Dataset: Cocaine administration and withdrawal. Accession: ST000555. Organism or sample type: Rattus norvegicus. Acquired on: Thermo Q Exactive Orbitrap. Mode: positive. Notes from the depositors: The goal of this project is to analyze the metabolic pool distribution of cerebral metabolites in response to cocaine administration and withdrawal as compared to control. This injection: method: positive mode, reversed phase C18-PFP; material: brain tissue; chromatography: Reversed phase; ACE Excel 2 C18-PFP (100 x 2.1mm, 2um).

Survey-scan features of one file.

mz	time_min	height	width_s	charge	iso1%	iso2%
796.7	3.00	2.9e4	4	-	-	-
927.3	3.00	2.8e4	3	1	87	-
726.5	3.00	2.5e4	3	-	-	-
722.4	3.00	6.2e4	4	-	-	-
877.8	3.00	5.6e4	2	1	29	-
747.3	3.00	4.7e4	4	-	-	-
728.7	3.00	4.7e4	3	-	-	-
637.9	3.00	4.5e4	3	-	-	-
677.9	3.00	4.1e4	5	-	-	-
606.6	3.00	3.9e4	2	-	-	-
693.5	3.00	3.8e4	5	-	-	-
760.5	3.00	3.7e4	5	-	-	-
699.1	3.00	3.6e4	2	-	-	-
831.8	3.00	3.5e4	2	-	-	-
717.1	3.00	3.2e4	2	-	-	-
990.2	3.00	2.8e4	8	-	-	-
872.9	3.00	2.7e4	2	-	-	-
840.6	3.00	2.6e4	4	-	-	-
559.7	3.00	2.6e4	2	1	54	-
972.5	3.01	7.1e4	5	-	-	-
611.2	3.01	4.6e4	2	-	-	-
597.8	3.01	4.5e4	4	-	-	-
651.0	3.01	4.5e4	2	-	-	-
759.0	3.01	3.7e4	4	-	-	-
243.2	3.01	3.5e4	2	-	-	-
841.5	3.01	3.3e4	4	-	-	-
842.5	3.01	2.9e4	4	-	-	-
262.1	3.01	2.8e4	2	-	-	-
877.0	3.01	2.7e4	2	-	-	-
609.1	3.02	1.1e5	2	-	-	-
279.1	3.02	8.1e4	2	-	-	-
800.7	3.02	5.5e4	6	1	65	-
813.5	3.02	5.0e4	2	-	-	-
630.9	3.02	4.7e4	2	-	-	-
971.2	3.02	3.7e4	3	-	-	-
589.6	3.02	3.3e4	6	-	-	-
660.5	3.02	3.3e4	9	-	-	-
248.2	3.02	3.3e4	2	-	-	-
689.9	3.02	3.1e4	3	-	-	-
721.3	3.02	3.1e4	5	-	-	-
569.2	3.02	2.6e4	4	-	-	-
625.4	3.02	2.5e4	3	-	-	-
583.5	3.02	8.3e4	2	-	-	-
611.7	3.02	7.1e4	2	-	-	-
280.2	3.02	7.0e4	2	1	24	-
973.2	3.02	4.7e4	5	-	-	-
789.4	3.02	4.3e4	2	-	-	-
827.2	3.02	3.8e4	3	-	-	-
711.7	3.02	3.8e4	3	-	-	-
685.4	3.02	3.5e4	6	-	-	-
633.6	3.02	3.2e4	3	-	-	-
627.3	3.02	2.6e4	4	-	-	-
216.2	3.03	1.2e5	2	-	-	-
712.1	3.03	4.0e4	6	-	-	-
333.2	3.03	3.9e4	2	-	-	-
614.4	3.03	3.7e4	3	-	-	-
607.3	3.03	3.7e4	3	-	-	-
948.5	3.03	2.8e4	2	-	-	-
726.0	3.03	2.6e4	4	-	-	-
743.3	3.04	8.4e4	5	-	-	-
837.1	3.04	3.9e4	5	-	-	-
692.0	3.04	3.9e4	5	1	61	-
583.9	3.04	3.9e4	4	1	48	-
628.4	3.04	3.7e4	3	-	-	-
554.2	3.04	2.8e4	3	-	-	-
710.2	3.04	2.7e4	2	-	-	-
629.3	3.04	2.6e4	4	-	-	-
346.2	3.04	1.2e5	2	-	-	-
347.2	3.04	7.2e4	2	-	-	-
897.5	3.04	6.7e4	3	-	-	-
740.0	3.04	5.9e4	3	-	-	-
793.1	3.04	4.8e4	2	-	-	-
692.5	3.04	4.5e4	4	-	-	-
807.9	3.04	4.1e4	4	-	-	-
971.8	3.04	3.7e4	2	-	-	-
781.6	3.04	3.6e4	4	1	65	-
233.3	3.04	2.7e4	5	-	-	-
681.6	3.04	2.7e4	11	-	-	-
628.8	3.04	2.6e4	6	-	-	-
462.2	3.04	2.5e4	4	-	-	-
761.0	3.05	5.3e4	2	-	-	-
645.7	3.05	4.2e4	2	-	-	-
348.3	3.05	3.9e4	2	-	-	-
576.9	3.05	3.8e4	3	-	-	-
225.2	3.05	3.8e4	3	-	-	-
271.2	3.05	3.8e4	2	-	-	-
760.1	3.05	3.5e4	2	-	-	-
273.2	3.05	3.2e4	5	-	-	-
603.0	3.05	3.1e4	8	-	-	-
349.3	3.05	2.7e4	2	-	-	-
548.4	3.06	7.8e4	2	1	38	-
358.2	3.06	6.6e4	2	-	-	-
764.9	3.06	6.4e4	2	-	-	-
707.8	3.06	5.0e4	2	-	-	-
165.0	3.06	4.3e4	32	-	-	-
784.9	3.06	3.9e4	11	-	-	-
713.5	3.06	3.4e4	2	-	-	-
832.3	3.06	3.1e4	3	-	-	-
783.4	3.06	2.8e4	3	-	-	-
274.2	3.06	2.8e4	4	-	-	-
836.0	3.06	2.5e4	2	-	-	-
211.2	3.07	6.4e4	4	-	-	-
719.6	3.07	5.7e4	2	1	41	-
592.4	3.07	5.4e4	5	-	-	-
780.7	3.07	4.8e4	3	-	-	-
777.9	3.07	4.8e4	3	1	74	-
612.3	3.07	4.4e4	3	-	-	-
784.0	3.07	3.4e4	3	-	-	-
779.8	3.07	3.1e4	4	-	-	-
821.6	3.07	3.1e4	3	-	-	-
931.8	3.07	2.9e4	4	-	-	-
278.2	3.07	2.6e4	5	-	-	-
770.3	3.07	1.1e5	2	-	-	-
854.7	3.07	1.1e5	4	-	-	-
772.6	3.07	4.7e4	7	-	-	-
322.2	3.07	3.1e4	3	-	-	-
643.5	3.07	3.1e4	12	-	-	-
847.9	3.07	3.0e4	5	-	-	-
649.8	3.07	3.0e4	4	-	-	-
709.1	3.07	3.0e4	3	-	-	-
547.7	3.07	2.9e4	3	-	-	-
667.9	3.07	2.9e4	4	-	-	-
981.5	3.08	8.2e4	3	-	-	-
578.6	3.08	5.5e4	3	-	-	-
776.1	3.08	4.9e4	3	-	-	-
550.4	3.08	4.3e4	2	-	-	-
980.5	3.08	4.0e4	4	-	-	-
788.4	3.08	3.8e4	5	-	-	-
599.5	3.08	2.8e4	3	-	-	-
591.8	3.09	1.2e5	3	-	-	-
589.1	3.09	1.1e5	4	-	-	-
589.7	3.09	8.0e4	3	-	-	-
982.0	3.09	6.6e4	4	-	-	-
750.1	3.09	3.9e4	3	-	-	-
332.2	3.09	3.6e4	2	-	-	-
669.6	3.09	2.7e4	2	-	-	-
731.0	3.09	5.1e4	2	-	-	-
481.4	3.09	4.5e4	2	1	33	-
620.9	3.09	2.7e4	9	-	-	-
931.1	3.10	5.6e4	3	-	-	-
795.0	3.10	4.3e4	3	-	-	-
802.0	3.10	3.9e4	4	-	-	-
749.1	3.10	3.2e4	2	-	-	-
809.6	3.10	2.8e4	5	-	-	-
123.1	3.10	2.8e4	59	-	-	-
677.1	3.10	2.6e4	6	-	-	-
644.4	3.10	2.5e4	5	-	-	-
774.7	3.11	9.5e4	5	1	63	-
777.3	3.11	5.7e4	2	-	-	-
818.1	3.11	5.5e4	3	-	-	-
819.2	3.11	5.0e4	3	-	-	-
877.3	3.11	4.7e4	3	1	74	-
614.1	3.11	4.4e4	2	-	-	-
802.7	3.11	4.1e4	4	-	-	-
764.0	3.11	3.9e4	6	-	-	-
686.1	3.11	3.7e4	3	1	69	-
82.9	3.11	3.5e4	9	-	-	-
579.3	3.11	3.3e4	4	-	-	-
674.8	3.11	3.1e4	3	-	-	-
622.0	3.11	3.0e4	2	-	-	-
94.3	3.11	2.8e4	17	-	-	-
831.9	3.11	2.6e4	3	-	-	-
753.3	3.11	5.8e4	6	-	-	-
620.2	3.11	5.3e4	4	-	-	-
773.7	3.11	5.3e4	5	-	-	-
172.2	3.11	4.3e4	25	-	-	-
818.7	3.11	3.9e4	6	-	-	-
619.2	3.11	3.1e4	6	-	-	-
675.8	3.11	2.8e4	4	-	-	-
821.2	3.11	2.8e4	3	-	-	-
835.1	3.11	2.7e4	5	-	-	-
702.9	3.11	2.7e4	4	-	-	-
857.5	3.11	2.5e4	5	-	-	-
976.3	3.12	8.2e4	3	1	41	-
763.5	3.12	6.0e4	4	1	60	-
881.2	3.12	3.4e4	3	-	-	-
659.9	3.12	3.3e4	2	-	-	-
806.8	3.12	3.2e4	2	-	-	-
803.3	3.12	3.1e4	6	-	-	-
808.5	3.12	3.0e4	3	-	-	-
638.5	3.12	2.8e4	2	-	-	-
957.5	3.12	2.6e4	5	-	-	-
871.1	3.12	2.5e4	7	1	56	-
586.1	3.13	1.0e5	4	1	61	-
378.1	3.13	9.3e4	2	1	15	-
829.4	3.13	5.0e4	3	-	-	-
819.7	3.13	3.9e4	5	-	-	-
797.1	3.13	3.2e4	6	-	-	-
645.2	3.13	2.9e4	4	-	-	-
997.1	3.13	2.9e4	4	-	-	-
92.5	3.13	2.5e4	15	-	-	-
822.6	3.13	1.2e5	2	-	-	-
570.5	3.13	5.6e4	3	-	-	-
976.7	3.13	4.4e4	3	-	-	-
638.8	3.13	4.2e4	2	-	-	-
712.0	3.13	3.2e4	3	-	-	-
652.0	3.13	2.9e4	5	-	-	-
723.8	3.13	2.8e4	4	-	-	-
832.9	3.13	2.6e4	5	-	-	-
636.5	3.13	2.5e4	8	-	-	-
823.8	3.14	1.1e5	2	1	73	19
156.1	3.14	8.4e4	2	-	-	-
992.9	3.14	5.5e4	2	-	-	-
155.1	3.14	4.9e4	32	-	-	-
907.7	3.14	4.6e4	6	-	-	-
325.1	3.14	3.9e4	2	-	-	-
690.6	3.14	3.7e4	9	1	47	-
734.4	3.14	3.6e4	5	-	-	-
284.0	3.14	3.5e4	2	-	-	-
868.5	3.14	3.5e4	3	-	-	-
779.6	3.14	3.5e4	4	-	-	-
829.9	3.14	3.3e4	3	-	-	-
862.0	3.14	3.3e4	3	-	-	-
921.3	3.14	3.3e4	2	1	55	-
875.3	3.14	3.2e4	3	-	-	-
790.0	3.14	3.2e4	4	-	-	-
846.1	3.14	3.1e4	4	1	73	-
710.5	3.14	3.1e4	5	1	73	-
677.6	3.14	3.0e4	5	-	-	-
689.5	3.14	2.8e4	6	-	-	-
645.5	3.14	2.8e4	3	-	-	-
759.9	3.14	2.6e4	4	-	-	-
783.3	3.14	2.6e4	3	-	-	-
738.6	3.14	2.5e4	6	-	-	-
933.6	3.14	2.5e4	4	-	-	-
138.2	3.15	9.9e4	2	-	-	-
648.8	3.15	8.6e4	3	-	-	-
692.4	3.15	8.5e4	2	1	41	-
348.2	3.15	6.4e4	2	1	22	-
605.9	3.15	5.7e4	3	-	-	-
906.8	3.15	5.0e4	2	-	-	-
658.0	3.15	4.4e4	7	-	-	-
615.1	3.15	4.1e4	3	-	-	-
851.1	3.15	4.1e4	3	-	-	-
828.2	3.15	3.9e4	5	-	-	-
273.1	3.15	3.9e4	2	-	-	-
834.6	3.15	3.7e4	4	-	-	-
786.0	3.15	3.6e4	7	-	-	-
277.1	3.15	3.6e4	3	-	-	-
826.7	3.15	3.5e4	5	-	-	-
355.0	3.15	3.4e4	3	-	-	-
301.3	3.15	3.4e4	3	-	-	-
276.1	3.15	3.2e4	2	-	-	-
708.7	3.15	3.2e4	3	-	-	-
696.2	3.15	3.1e4	2	-	-	-
925.6	3.15	3.0e4	3	-	-	-
680.6	3.15	3.0e4	4	-	-	-
840.3	3.15	3.0e4	5	-	-	-
994.3	3.15	2.9e4	3	-	-	-
330.0	3.15	2.8e4	5	-	-	-
682.0	3.15	2.7e4	2	-	-	-
694.1	3.15	2.7e4	4	-	-	-
864.1	3.15	2.7e4	3	-	-	-
900.6	3.15	2.6e4	2	-	-	-
681.3	3.15	2.6e4	3	-	-	-
870.2	3.15	2.6e4	2	-	-	-
861.2	3.15	2.5e4	4	-	-	-
751.9	3.15	1.2e5	3	-	-	-
895.7	3.15	1.0e5	2	-	-	-
759.5	3.15	5.6e4	5	-	-	-
805.7	3.15	4.2e4	3	-	-	-
809.2	3.15	3.3e4	3	-	-	-
346.2	3.15	3.2e4	3	-	-	-
347.3	3.15	3.2e4	2	-	-	-
807.8	3.15	3.2e4	4	-	-	-
799.8	3.15	2.7e4	8	-	-	-
846.5	3.15	2.5e4	3	-	-	-
188.1	3.16	5.5e4	4	-	-	-
304.2	3.16	4.5e4	3	-	-	-
293.2	3.16	4.1e4	2	-	-	-
926.3	3.16	3.7e4	2	-	-	-
909.9	3.16	3.6e4	2	1	41	-
724.8	3.16	3.5e4	4	-	-	-
849.4	3.16	3.0e4	4	1	53	-
597.0	3.17	9.5e4	2	-	-	-
540.3	3.17	4.8e4	2	-	-	-
748.3	3.17	4.0e4	6	-	-	-
768.9	3.17	3.5e4	6	-	-	-
866.6	3.17	2.8e4	4	-	-	-
845.6	3.17	2.7e4	5	-	-	-
594.3	3.17	5.4e4	2	-	-	-
908.8	3.17	3.6e4	4	-	-	-
176.1	3.17	3.4e4	9	-	-	-
736.7	3.18	5.4e4	4	-	-	-
749.1	3.18	4.3e4	5	-	-	-
216.3	3.18	4.3e4	3	-	-	-
769.3	3.18	4.2e4	4	-	-	-
841.6	3.18	3.6e4	1	-	-	-
307.3	3.18	3.4e4	3	-	-	-
228.1	3.19	5.1e4	3	-	-	-
839.4	3.20	3.5e4	3	-	-	-
359.3	3.20	3.5e4	3	-	-	-
661.5	3.20	3.3e4	2	-	-	-
583.4	3.20	6.6e4	3	-	-	-
503.2	3.20	4.9e4	2	-	-	-
525.4	3.20	4.2e4	2	-	-	-
959.9	3.20	3.1e4	1	1	96	-
601.6	3.21	1.2e5	2	1	34	-
815.4	3.21	8.8e4	3	1	44	-
791.9	3.21	8.5e4	2	1	27	-
587.7	3.21	5.1e4	2	-	-	-
712.9	3.21	2.8e4	2	-	-	-
911.3	3.21	2.7e4	5	-	-	-
815.8	3.22	6.9e4	2	-	-	-
770.8	3.22	3.7e4	3	-	-	-
785.3	3.22	9.8e4	2	1	51	20
362.2	3.22	4.5e4	2	-	-	-
808.7	3.22	3.6e4	3	-	-	-
732.2	3.22	3.2e4	4	-	-	-
809.5	3.22	3.1e4	4	-	-	-
915.4	3.22	3.0e4	4	1	55	-
764.6	3.22	2.5e4	14	-	-	-
846.0	3.22	2.5e4	2	-	-	-
232.1	3.23	4.1e4	3	-	-	-
698.2	3.23	3.9e4	3	-	-	-
361.2	3.23	3.8e4	2	-	-	-
377.8	3.23	3.7e4	3	1	36	-
729.4	3.23	3.5e4	4	-	-	-
810.3	3.23	3.0e4	3	-	-	-
940.8	3.23	2.9e4	3	-	-	-
923.4	3.23	2.6e4	4	-	-	-
174.1	3.24	5.9e4	3	-	-	-
250.1	3.24	4.7e4	2	-	-	-
788.6	3.24	4.6e4	3	-	-	-
705.7	3.24	4.5e4	2	-	-	-
313.1	3.24	4.2e4	2	-	-	-
706.4	3.24	3.3e4	2	-	-	-
704.5	3.24	2.8e4	3	-	-	-
370.3	3.24	2.7e4	2	-	-	-
672.1	3.24	2.7e4	2	-	-	-
97.9	3.24	7.8e4	112	-	-	-
495.2	3.24	6.6e4	2	-	-	-
718.3	3.24	4.7e4	1	-	-	-
496.2	3.24	4.3e4	3	1	50	-
904.3	3.24	3.6e4	3	-	-	-
912.0	3.24	3.4e4	6	-	-	-
159.1	3.24	3.0e4	27	-	-	-
604.4	3.24	2.9e4	2	-	-	-
714.3	3.25	4.2e4	2	1	41	-
144.2	3.25	2.9e4	25	-	-	-
791.1	3.26	1.1e5	3	-	-	-
633.1	3.26	8.0e4	2	-	-	-
892.8	3.26	7.3e4	3	1	35	-
745.9	3.26	4.9e4	3	-	-	-
608.2	3.26	3.8e4	2	-	-	-
222.2	3.26	3.7e4	5	-	-	-
315.2	3.27	9.1e4	2	-	-	-
746.4	3.27	3.7e4	3	-	-	-
316.2	3.27	3.7e4	2	-	-	-
607.1	3.27	3.6e4	2	-	-	-
761.3	3.27	2.6e4	4	-	-	-
994.5	3.27	9.9e4	3	1	61	27
860.7	3.27	6.2e4	3	1	41	-
638.4	3.27	5.0e4	3	1	63	-
688.8	3.27	5.0e4	2	-	-	-
754.1	3.27	4.1e4	6	-	-	-
550.3	3.27	3.4e4	2	1	34	-
328.2	3.27	3.2e4	3	-	-	-
723.4	3.27	3.1e4	8	-	-	-
470.1	3.27	2.9e4	2	-	-	-
903.2	3.28	6.6e4	2	-	-	-
223.1	3.28	5.2e4	5	-	-	-
206.2	3.28	4.7e4	6	-	-	-
296.2	3.28	2.6e4	2	-	-	-
194.1	3.29	7.2e4	5	-	-	-
119.1	3.29	6.1e4	70	-	-	-
901.1	3.29	5.9e4	2	-	-	-
177.0	3.29	4.1e4	20	-	-	-
207.0	3.29	3.4e4	4	-	-	-
797.6	3.29	6.3e4	5	-	-	-
248.0	3.30	1.1e5	2	1	24	-
744.0	3.30	6.5e4	2	1	58	-
212.9	3.30	6.1e4	8	-	-	-
569.5	3.30	4.9e4	3	-	-	-
547.2	3.30	4.2e4	2	-	-	-
253.2	3.30	3.0e4	2	-	-	-
811.0	3.31	3.9e4	3	1	76	-
813.0	3.31	2.8e4	2	-	-	-
95.3	3.32	8.7e4	9	-	-	-
794.0	3.32	8.5e4	3	-	-	-
462.3	3.32	6.1e4	2	-	-	-
918.3	3.32	5.9e4	3	1	32	-
752.6	3.32	5.3e4	3	-	-	-
463.4	3.32	4.7e4	2	1	32	-
913.9	3.32	4.5e4	3	-	-	-
917.7	3.32	2.6e4	5	-	-	-
783.1	3.33	5.6e4	3	-	-	-
769.0	3.33	4.8e4	2	-	-	-
262.1	3.33	3.2e4	3	-	-	-
918.6	3.33	3.2e4	5	-	-	-
786.8	3.33	3.0e4	3	-	-	-
844.4	3.33	2.7e4	4	-	-	-
649.4	3.33	2.5e4	3	1	39	-
782.4	3.34	1.2e5	2	-	-	-
753.1	3.34	1.1e5	3	-	-	-
818.4	3.34	4.3e4	2	1	35	-
648.4	3.34	3.4e4	3	-	-	-
808.8	3.34	2.9e4	4	-	-	-
333.2	3.34	2.7e4	2	-	-	-
925.0	3.35	1.2e5	2	-	-	-
